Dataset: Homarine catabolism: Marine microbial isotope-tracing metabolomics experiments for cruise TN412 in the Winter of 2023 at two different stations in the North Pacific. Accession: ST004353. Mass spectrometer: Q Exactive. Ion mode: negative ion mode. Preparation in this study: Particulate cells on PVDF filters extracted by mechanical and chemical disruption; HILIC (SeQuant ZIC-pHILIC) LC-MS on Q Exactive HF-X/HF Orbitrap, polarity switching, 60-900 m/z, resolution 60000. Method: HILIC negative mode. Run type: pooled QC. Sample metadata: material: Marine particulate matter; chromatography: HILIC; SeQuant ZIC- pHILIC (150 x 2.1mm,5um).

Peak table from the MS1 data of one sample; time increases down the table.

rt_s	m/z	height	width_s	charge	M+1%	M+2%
537	149.082	8.2e4	24	-	-	-
537	101.023	8.1e4	14	-	-	-
537	251.105	7.7e4	22	-	-	-
537	215.094	6.6e4	30	-	-	-
537	110.071	6.5e4	58	-	-	-
537	312.902	6.5e4	50	-	-	-
537	153.066	6.3e4	7	-	-	-
537	192.089	6.1e4	19	-	-	-
537	119.043	5.6e4	27	-	-	-
537	93.019	5.4e4	14	-	-	-
537	222.915	5.1e4	30	-	-	-
537	199.098	4.9e4	16	-	-	-
539	102.055	1.5e5	49	-	-	-
539	61.027	7.0e4	12	-	-	-
539	160.097	6.2e4	8	-	-	-
539	95.979	2.0e5	176	-	-	-
539	170.072	5.5e4	13	-	-	-
540	203.057	5.9e4	23	-	-	-
541	133.051	5.4e5	6	-	-	-
541	172.957	1.4e5	36	-	-	-
541	121.028	5.7e4	6	-	-	-
541	118.004	5.0e4	27	-	-	-
542	150.041	3.2e5	12	1	13	-
542	172.023	5.6e4	10	-	-	-
543	80.916	4.4e5	4	-	-	-
544	64.018	7.5e4	17	-	-	-
544	107.060	6.4e4	27	-	-	-
545	199.073	1.1e5	16	-	-	-
545	96.032	5.8e4	31	-	-	-
546	133.059	1.7e5	66	-	-	-
546	188.057	1.5e5	9	-	-	-
546	242.105	1.0e5	16	-	-	-
546	158.035	9.0e4	27	-	-	-
546	92.013	5.9e4	60	-	-	-
546	267.100	4.8e4	6	-	-	-
547	137.035	2.5e5	30	-	-	-
547	158.046	2.0e5	38	-	-	-
547	142.040	1.7e5	18	-	-	-
547	113.035	1.6e5	126	-	-	-
547	224.094	7.6e4	8	-	-	-
547	115.014	7.5e4	34	-	-	-
547	117.091	7.3e4	51	-	-	-
547	68.024	6.8e4	7	-	-	-
547	214.109	6.6e4	19	-	-	-
547	132.030	5.8e4	8	-	-	-
547	174.041	5.4e4	5	-	-	-
547	123.038	5.1e4	17	-	-	-
548	116.071	1.1e5	17	-	-	-
548	185.046	6.6e4	16	-	-	-
548	217.084	5.5e4	5	-	-	-
549	119.035	8.8e4	36	-	-	-
549	163.896	7.5e4	6	-	-	-
550	84.027	1.4e5	29	-	-	-
550	176.082	1.1e5	42	-	-	-
550	119.048	9.1e4	21	-	-	-
550	164.065	8.4e4	10	-	-	-
550	138.019	8.1e4	8	-	-	-
550	187.098	8.1e4	8	-	-	-
550	108.032	6.0e4	40	-	-	-
550	176.094	5.4e4	14	-	-	-
550	170.072	4.9e4	9	-	-	-
551	100.984	5.2e5	60	-	-	-
551	61.004	8.3e4	14	-	-	-
551	165.894	6.7e4	6	-	-	-
551	152.082	5.8e4	29	-	-	-
551	85.003	4.8e4	16	-	-	-
553	76.969	4.6e5	80	-	-	-
553	186.067	5.0e4	7	-	-	-
554	96.976	1.4e5	67	-	-	-
554	184.007	5.6e4	5	-	-	-
555	61.017	5.0e5	9	-	-	-
556	61.001	3.3e5	9	-	-	-
557	61.027	1.1e5	38	-	-	-
557	61.036	7.9e4	18	-	-	-
557	305.680	4.7e4	8	-	-	-
558	253.093	1.6e5	11	-	-	-
558	301.889	1.1e5	8	-	-	-
558	303.681	9.5e4	33	-	-	-
558	109.051	6.4e4	5	-	-	-
558	115.039	6.3e4	7	-	-	-
559	125.071	7.3e4	24	-	-	-
560	140.046	1.8e5	6	-	-	-
560	151.025	1.5e5	23	-	-	-
560	237.089	1.2e5	6	-	-	-
560	80.877	1.1e5	22	-	-	-
560	134.054	1.1e5	8	-	-	-
560	176.046	1.1e5	22	-	-	-
560	80.954	8.2e4	12	-	-	-
560	120.908	8.1e4	23	-	-	-
560	115.014	8.0e4	8	-	-	-
560	61.001	5.0e5	51	-	-	-
560	78.931	7.4e4	21	-	-	-
561	375.605	3.0e5	5	-	-	-
561	284.733	1.6e5	16	-	-	-
561	389.669	1.5e5	7	-	-	-
561	252.884	1.3e5	23	-	-	-
561	80.929	9.6e4	17	-	-	-
561	218.104	6.7e4	11	-	-	-
562	260.741	4.1e5	14	1	14	-
562	254.882	1.7e5	15	-	-	-
562	91.021	1.6e5	162	-	-	-
562	152.995	1.3e5	11	-	-	-
562	162.840	6.7e4	8	-	-	-
563	286.731	1.2e5	17	-	-	-
564	308.676	1.5e5	31	-	-	-
564	388.639	8.8e4	16	-	-	-
565	263.740	1.6e5	13	-	-	-
565	131.043	1.1e5	65	-	-	-
565	156.997	8.9e4	7	-	-	-
565	119.035	8.3e4	9	-	-	-
565	160.070	4.8e4	10	-	-	-
565	190.081	4.7e4	9	-	-	-
566	61.115	2.3e5	56	-	-	-
566	101.060	1.4e5	61	-	-	-
566	160.842	1.2e5	16	-	-	-
566	85.040	8.0e4	11	-	-	-
566	176.057	7.6e4	14	-	-	-
566	165.041	6.7e4	11	-	-	-
566	240.992	6.6e4	18	-	-	-
567	93.008	4.9e5	79	-	-	-
567	180.841	1.8e5	24	-	-	-
567	137.046	1.6e5	9	-	-	-
567	188.094	1.6e5	5	-	-	-
567	138.030	1.5e5	12	-	-	-
567	196.062	1.3e5	19	-	-	-
567	146.046	1.1e5	10	-	-	-
567	164.065	9.9e4	12	-	-	-
567	132.019	9.6e4	17	-	-	-
567	103.029	6.4e4	9	-	-	-
568	90.970	5.6e5	76	-	-	-
568	375.605	5.5e5	4	-	-	-
568	94.913	4.4e5	26	-	-	-
568	96.911	4.3e5	26	-	-	-
568	373.607	3.8e5	6	-	-	-
568	294.689	2.8e5	7	-	-	-
568	96.959	2.8e5	4	-	-	-
568	135.055	2.7e5	20	-	-	-
568	391.667	2.7e5	7	-	-	-
568	122.967	2.7e5	36	-	-	-
568	377.603	2.5e5	5	-	-	-
568	296.687	2.4e5	9	-	-	-
568	120.019	1.9e5	83	-	-	-
568	104.024	1.9e5	8	-	-	-
568	94.029	1.9e5	80	-	-	-
568	107.037	1.6e5	10	-	-	-
568	123.019	1.6e5	109	-	-	-
568	100.039	1.5e5	117	-	-	-
568	191.057	1.4e5	5	-	-	-
568	228.089	1.3e5	18	-	-	-
568	143.035	1.2e5	16	-	-	-
568	123.067	9.8e4	12	-	-	-
568	123.030	9.2e4	28	-	-	-
568	229.084	8.7e4	11	-	-	-
568	109.051	8.1e4	32	-	-	-
568	96.044	7.9e4	5	-	-	-
568	182.047	7.9e4	25	-	-	-
568	147.056	7.6e4	53	-	-	-
568	223.073	7.6e4	9	-	-	-
568	197.083	7.2e4	7	-	-	-
568	119.043	7.1e4	26	-	-	-
569	111.055	5.7e5	106	-	-	-
569	138.066	4.4e5	91	-	-	-
569	184.062	2.3e5	10	-	-	-
569	389.669	1.8e5	7	-	-	-
569	117.020	1.5e5	7	-	-	-
569	203.093	1.5e5	11	-	-	-
569	178.062	1.2e5	8	-	-	-
569	238.994	1.2e5	14	-	-	-
569	205.073	1.2e5	24	-	-	-
569	118.910	9.2e4	21	-	-	-
569	180.077	8.2e4	27	-	-	-
569	137.071	8.1e4	69	-	-	-
569	187.073	8.0e4	7	-	-	-
569	152.082	7.8e4	11	-	-	-
569	224.094	7.0e4	14	-	-	-
569	134.054	6.3e4	7	-	-	-
570	306.678	2.9e5	35	-	-	-
570	300.685	1.3e5	24	-	-	-
570	298.686	1.1e5	20	-	-	-
570	121.028	9.2e4	35	-	-	-
570	387.671	8.9e4	7	-	-	-
570	78.881	8.1e4	22	-	-	-
570	222.765	7.7e4	9	-	-	-
570	292.691	7.2e4	7	-	-	-
570	158.844	6.8e4	7	-	-	-
570	301.683	6.7e4	33	-	-	-
570	115.039	5.8e4	10	-	-	-
571	93.033	3.6e5	126	-	-	-
571	304.680	3.6e5	34	-	-	-
571	302.683	2.8e5	34	-	-	-
571	178.843	1.7e5	24	-	-	-
571	210.059	1.7e5	41	-	-	-
571	226.054	1.3e5	42	-	-	-
571	265.922	1.0e5	8	-	-	-
571	68.024	1.0e5	27	-	-	-
571	301.889	5.9e4	14	-	-	-
572	211.074	1.4e5	5	-	-	-
572	93.028	9.6e4	6	-	-	-
572	154.061	9.0e4	23	-	-	-
572	135.038	8.3e4	6	-	-	-
